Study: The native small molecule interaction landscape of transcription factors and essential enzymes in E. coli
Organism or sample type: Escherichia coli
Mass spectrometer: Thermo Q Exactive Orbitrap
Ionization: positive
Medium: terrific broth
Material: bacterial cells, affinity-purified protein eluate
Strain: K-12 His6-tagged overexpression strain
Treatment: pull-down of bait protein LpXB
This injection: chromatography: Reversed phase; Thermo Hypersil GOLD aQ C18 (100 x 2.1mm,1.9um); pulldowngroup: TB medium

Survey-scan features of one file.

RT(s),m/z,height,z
62,1026.733,4.4e5,-
62,668.845,4.3e5,-
62,884.695,3.8e5,-
62,730.842,3.7e5,-
62,1048.712,3.5e5,-
62,349.182,3.3e5,-
62,289.125,3.3e5,-
62,227.088,3.1e5,-
62,276.925,3.0e5,-
62,233.944,2.9e5,-
62,196.940,2.4e5,-
63,140.104,1.7e7,1
63,217.104,1.8e6,-
63,544.842,1.2e6,-
63,339.908,1.1e6,-
63,370.042,9.4e5,-
63,356.912,9.2e5,-
63,584.861,7.5e5,-
63,576.832,6.7e5,-
63,522.860,6.6e5,-
63,303.140,6.3e5,-
63,405.880,6.2e5,-
63,606.843,5.8e5,-
63,250.948,5.8e5,-
63,492.850,5.6e5,-
63,445.872,5.4e5,-
63,193.952,5.4e5,-
63,462.876,5.3e5,-
63,470.869,5.0e5,-
63,650.808,4.9e5,-
63,382.889,4.7e5,-
63,532.868,4.4e5,-
63,628.825,4.1e5,-
63,572.850,4.0e5,-
63,257.219,4.0e5,-
63,581.997,3.9e5,-
63,660.815,3.8e5,-
63,347.167,3.8e5,-
63,511.844,3.5e5,-
63,712.809,3.3e5,-
